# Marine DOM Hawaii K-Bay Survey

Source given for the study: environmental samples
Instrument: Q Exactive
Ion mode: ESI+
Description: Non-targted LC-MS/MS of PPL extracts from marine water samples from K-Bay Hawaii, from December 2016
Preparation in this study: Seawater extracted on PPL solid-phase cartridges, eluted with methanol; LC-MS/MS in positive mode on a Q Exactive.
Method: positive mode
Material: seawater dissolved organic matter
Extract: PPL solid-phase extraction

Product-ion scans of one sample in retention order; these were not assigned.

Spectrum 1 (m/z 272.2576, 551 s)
100.076:78 101.079:5 104.071:3 254.248:8 255.251:2 272.258:100

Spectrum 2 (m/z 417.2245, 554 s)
81.070:3 87.044:2 95.085:5 101.060:2 107.086:5 109.065:2 109.101:2 116.071:3 121.101:2 155.106:2 164.081:3 173.133:2 189.089:2 217.121:2 357.204:75 358.207:19 417.225:100

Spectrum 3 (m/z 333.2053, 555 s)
81.070:21 95.085:22 98.984:11 105.070:11 107.085:21 109.101:21 119.086:10 121.101:11 123.081:10 133.101:20 185.132:11 194.114:12 271.169:21 287.200:17 297.183:20 315.196:49 317.175:25 333.205:100

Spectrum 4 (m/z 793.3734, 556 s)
90.976:3 91.928:3 111.042:3 145.071:3 201.033:3 312.313:3 340.328:3 647.451:3 665.457:30 666.464:16 743.681:3 766.528:3 781.011:3 793.372:100

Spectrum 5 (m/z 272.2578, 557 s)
100.076:76 101.079:5 104.071:3 231.251:3 254.248:8 255.252:2 272.258:100

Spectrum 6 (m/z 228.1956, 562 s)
81.070:43 83.086:40 93.070:12 95.086:100 97.065:9 97.101:27 109.101:67 111.080:11 119.085:18 133.101:21 137.096:9 147.117:12 151.148:12 175.148:70 176.152:13 193.159:30 211.169:10 228.196:11

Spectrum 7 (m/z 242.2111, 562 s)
81.070:15 83.086:9 93.070:9 95.086:22 97.101:5 107.086:5 109.101:14 111.080:4 119.086:7 133.101:8 147.117:5 175.148:12 192.175:4 193.159:4 210.185:27 211.189:5 225.185:10 242.211:100

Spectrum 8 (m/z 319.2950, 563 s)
81.070:2 83.086:2 93.070:2 95.085:4 107.085:2 109.101:4 113.060:2 119.086:2 133.101:3 175.148:3 210.185:16 211.189:3 225.185:3 242.211:100 243.215:21 255.243:8

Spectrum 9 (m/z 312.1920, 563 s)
81.070:2 95.086:2 107.086:2 148.087:2 175.050:9 193.061:100 194.064:13 211.071:49 212.075:7 229.082:4 253.118:7 272.258:3 312.194:3

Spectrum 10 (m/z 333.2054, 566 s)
81.070:30 93.070:23 95.085:29 105.034:39 107.085:27 145.101:26 149.096:25 171.117:26 185.132:24 194.115:25 255.174:27 271.169:24 287.200:26 289.180:27 297.183:22 315.194:47 317.175:62 333.203:100

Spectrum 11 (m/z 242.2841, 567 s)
81.070:3 85.065:2 85.101:4 95.086:3 106.950:2 109.101:3 123.117:2 130.160:3 133.101:4 146.910:2 159.117:3 169.100:2 183.117:3 185.133:2 189.164:2 197.132:2 225.128:3 242.284:100

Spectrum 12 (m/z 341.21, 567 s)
87.044:19 95.085:7 107.085:8 109.065:7 109.101:6 121.101:10 131.086:7 147.117:7 149.096:8 163.028:10 171.116:6 213.142:8 255.962:10 273.138:8 301.140:13 301.176:8 305.173:7 341.209:100

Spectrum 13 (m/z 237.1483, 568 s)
95.085:38 105.070:27 107.086:36 109.101:15 119.049:58 121.101:39 123.081:18 123.117:64 133.101:31 149.133:25 151.112:37 173.133:54 177.127:34 179.143:18 191.143:44 201.163:15 219.138:40 237.147:100

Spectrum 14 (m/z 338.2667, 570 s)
81.070:1 105.070:1 107.085:1 109.065:1 109.101:1 119.086:1 121.101:1 133.101:1 159.117:1 161.095:1 163.112:1 165.015:1 171.117:1 303.155:1 303.193:1 315.115:1 321.208:1 338.266:100

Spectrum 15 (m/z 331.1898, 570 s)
81.070:8 93.070:16 95.086:10 98.984:16 105.034:27 107.086:9 109.065:8 109.101:17 157.101:8 171.117:20 209.133:8 211.148:8 285.185:18 291.132:13 291.160:11 312.986:15 313.179:23 331.189:100

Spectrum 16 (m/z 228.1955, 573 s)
81.070:41 83.086:37 93.070:12 95.086:100 97.065:9 97.101:27 109.101:63 111.080:10 119.085:18 133.101:20 137.096:9 147.117:11 151.148:11 175.148:64 176.151:11 193.159:25 211.169:9 228.196:12

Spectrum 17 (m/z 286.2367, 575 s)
81.070:34 83.086:39 95.086:82 97.101:29 109.101:60 111.080:12 119.085:19 133.101:23 147.117:14 151.148:14 175.148:97 176.151:18 193.159:59 194.162:12 210.185:28 211.170:26 228.196:100 229.199:20

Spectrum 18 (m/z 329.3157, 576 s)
268.263:100 269.266:27 329.316:10

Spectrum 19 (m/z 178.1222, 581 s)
88.022:1 91.054:16 92.058:1 95.086:1 119.049:51 120.053:6 145.089:1 149.023:2 150.027:6 160.112:6 178.123:100

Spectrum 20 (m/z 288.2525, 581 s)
88.076:53 89.079:3 90.977:3 106.086:100 107.090:5 227.201:21 228.204:4 270.242:4 288.253:13

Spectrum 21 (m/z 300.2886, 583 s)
86.060:6 100.076:17 282.279:100 283.282:29 300.290:30

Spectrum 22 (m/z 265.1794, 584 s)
87.044:4 95.086:2 105.070:1 109.101:2 121.101:1 128.953:1 129.988:2 135.044:5 147.117:1 163.112:4 191.106:9 203.143:2 209.117:12 210.121:2 219.174:7 220.178:1 247.170:2 265.180:100

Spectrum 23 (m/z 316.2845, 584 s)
81.070:2 88.076:100 89.079:5 95.086:3 106.086:28 255.232:42 256.235:11 281.209:14 299.200:3 316.284:32

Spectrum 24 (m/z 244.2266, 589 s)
81.070:17 83.086:9 85.101:22 95.086:41 97.101:8 107.967:27 109.101:31 123.117:18 157.101:10 185.132:17 191.179:8 199.112:9 202.086:20 226.217:20 227.143:20 227.201:100 228.204:23 244.226:69

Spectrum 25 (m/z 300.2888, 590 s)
100.076:78 101.079:4 104.071:3 282.279:10 283.282:3 300.289:100

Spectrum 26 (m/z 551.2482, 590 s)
115.037:3 149.021:4 230.993:4 249.004:7 325.235:100 326.238:23 341.052:4 551.245:12

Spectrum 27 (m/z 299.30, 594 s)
95.085:3 99.092:3 100.076:22 197.133:3 253.195:5 258.279:8 259.282:3 265.214:2 281.189:3 282.279:100 283.282:27

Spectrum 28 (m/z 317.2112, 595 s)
81.070:19 83.086:18 95.085:23 97.101:13 105.070:13 107.086:15 109.101:16 113.060:15 119.086:13 121.101:15 133.101:13 137.096:13 145.101:12 257.190:17 273.185:13 299.200:42 300.202:16 317.211:100

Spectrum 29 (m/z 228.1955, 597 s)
81.070:42 83.086:35 93.070:11 95.086:100 97.101:27 109.101:68 111.080:12 119.086:19 123.117:9 133.101:22 137.096:8 147.117:11 151.148:12 175.148:65 176.151:13 193.159:27 211.169:9 228.196:11

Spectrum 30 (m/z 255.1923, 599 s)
255.137:3 255.193:100

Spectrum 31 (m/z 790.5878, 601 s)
87.044:3 99.080:5 101.096:4 115.075:14 117.091:100 118.094:5 175.133:39 176.136:4 233.175:14 291.215:2 447.347:8 448.353:2

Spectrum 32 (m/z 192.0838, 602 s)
105.070:1 133.065:1 136.021:1 149.029:1 150.037:1 162.037:3 163.045:10 164.048:1 165.063:1 177.061:1 192.084:100

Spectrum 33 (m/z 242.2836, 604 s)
85.101:16 86.105:1 99.117:1 186.091:1 200.201:1 201.204:5 202.208:1 242.284:100

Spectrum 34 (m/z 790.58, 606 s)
77.106:4 91.866:3 99.080:5 115.075:31 117.091:100 118.094:5 137.086:4 148.069:4 170.862:3 175.133:43 233.174:16 242.283:6 343.131:20 447.346:16

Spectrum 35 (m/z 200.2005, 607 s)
83.086:1 88.076:16 89.079:1 97.101:1 100.076:1 102.091:9 103.095:1 116.107:3 130.123:1 144.138:1 200.201:100

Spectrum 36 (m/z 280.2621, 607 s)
81.070:90 83.086:47 93.070:27 95.086:100 97.101:40 107.085:27 109.101:64 119.085:23 121.101:30 123.117:32 133.065:31 133.101:34 135.117:20 147.117:24 161.133:21 245.226:56 263.236:53 280.262:35

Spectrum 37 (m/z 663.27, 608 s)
242.284:4 343.131:100 344.135:20 663.273:24

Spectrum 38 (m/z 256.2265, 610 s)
81.070:65 83.086:39 93.070:16 95.085:100 97.101:71 107.085:14 109.101:55 111.117:27 119.085:15 121.101:34 123.117:33 133.101:22 135.117:18 139.112:20 147.117:26 203.180:49 221.190:26 256.229:18

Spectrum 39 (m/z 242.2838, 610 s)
85.101:16 86.105:1 99.117:1 242.284:100

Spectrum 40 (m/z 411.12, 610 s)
81.070:3 87.044:2 95.085:6 105.070:3 107.085:3 119.085:3 123.080:3 133.101:2 135.116:3 145.101:2 177.091:2 343.131:100 344.135:25 371.163:7 371.218:5

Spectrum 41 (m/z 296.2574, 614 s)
81.070:41 93.070:15 95.086:46 107.086:18 109.101:66 119.086:16 121.101:18 123.117:21 127.112:97 135.117:40 137.096:19 149.133:15 153.128:17 169.122:47 261.221:19 279.231:100 280.235:22 296.259:20

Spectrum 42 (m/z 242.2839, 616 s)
85.101:16 86.105:1 99.117:1 242.284:100

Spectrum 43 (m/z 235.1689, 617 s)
123.044:2 179.107:28 180.110:4 235.169:100

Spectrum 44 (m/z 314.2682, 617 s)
81.070:64 83.086:50 95.086:100 97.101:71 107.086:36 109.101:61 119.086:27 121.101:57 123.117:31 133.101:44 135.117:31 137.132:28 203.179:68 221.190:51 238.216:39 256.227:91 279.231:31 297.183:38

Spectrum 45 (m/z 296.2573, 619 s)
81.070:51 83.086:28 93.070:29 95.086:55 97.101:13 107.086:36 109.101:39 121.101:39 123.117:20 135.117:42 149.133:15 153.127:56 233.226:21 243.211:17 261.221:30 279.231:100 280.235:24 296.259:28

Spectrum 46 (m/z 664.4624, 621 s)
87.044:24 89.060:100 90.063:6 121.065:20 131.070:7 133.086:80 147.081:15 149.096:6 165.091:16 175.097:6 177.112:21 221.139:6 233.190:28 277.216:42 278.219:10 321.243:7 647.434:13 664.462:7

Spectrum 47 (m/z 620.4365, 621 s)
87.044:18 89.060:100 121.065:26 131.070:7 133.086:83 134.089:6 147.080:14 165.091:18 177.112:21 209.117:7 233.190:26 277.216:36 278.219:10 321.242:7 491.285:7 603.411:16 604.413:8 620.444:7

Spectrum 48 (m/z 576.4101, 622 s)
87.044:16 89.060:100 121.065:32 131.070:6 133.086:77 147.080:14 165.091:26 177.112:26 209.117:9 233.190:30 234.193:6 277.216:42 278.219:10 321.242:9 447.259:15 559.384:20 560.387:10 576.410:7

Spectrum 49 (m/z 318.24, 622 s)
81.070:1 87.044:1 95.086:1 107.085:1 109.101:1 119.086:1 133.101:1 145.101:1 191.143:1 205.101:1 220.125:1 223.112:1 255.210:1 273.220:1 301.215:1 318.240:100

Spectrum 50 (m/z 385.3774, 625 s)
324.326:100 325.329:32 385.378:11

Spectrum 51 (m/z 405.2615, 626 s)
149.023:2 167.085:1 293.135:2 365.136:8 405.261:100

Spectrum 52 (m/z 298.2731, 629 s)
81.070:89 83.086:70 95.086:57 97.101:71 107.085:31 109.101:45 111.117:41 121.101:21 123.117:51 133.101:26 141.127:100 147.117:19 161.133:21 245.226:51 253.252:26 263.237:47 281.246:22 298.274:54

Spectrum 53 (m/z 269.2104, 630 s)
81.070:50 83.086:33 85.065:21 85.101:37 95.086:67 107.085:25 109.101:100 111.117:24 121.101:39 123.117:81 127.112:22 135.117:33 137.133:46 149.133:29 155.143:22 191.179:27 228.233:33 251.200:46

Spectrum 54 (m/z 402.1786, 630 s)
283.262:5 320.256:100 321.259:28 322.262:2 340.358:3 384.205:2

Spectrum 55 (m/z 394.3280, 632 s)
81.070:44 85.065:26 87.044:40 95.086:100 105.070:28 107.085:32 109.065:31 109.102:55 121.101:34 126.022:40 133.102:32 137.096:30 149.096:26 161.132:35 207.117:49 219.888:27 278.190:27 302.248:34

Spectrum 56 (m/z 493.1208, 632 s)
357.147:100 358.151:26 425.134:7 426.139:2 429.144:3 430.136:8 447.153:3 448.147:8

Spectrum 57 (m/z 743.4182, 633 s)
87.044:4 87.980:3 89.060:8 91.926:5 119.148:4 123.074:4 134.959:4 137.097:4 137.997:4 184.074:8 195.003:15 226.748:4 240.804:5 327.139:4 357.147:17 383.204:100 384.209:25 585.236:5

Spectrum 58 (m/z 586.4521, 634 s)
85.101:20 87.044:8 89.060:100 90.063:4 99.117:3 101.060:3 117.091:10 133.086:54 134.089:5 177.112:17 184.889:12 221.138:3 243.232:7 287.258:4 415.254:4 447.347:4 519.046:5 569.424:5

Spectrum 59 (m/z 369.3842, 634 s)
86.097:3 95.086:2 324.326:100 325.329:30 369.384:60

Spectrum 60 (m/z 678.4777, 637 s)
85.101:19 87.044:21 89.060:100 121.065:15 131.070:9 133.086:69 134.089:5 147.080:10 149.096:5 165.091:10 175.097:5 177.112:19 247.205:22 291.231:29 292.234:7 335.258:5 447.346:5 661.452:6
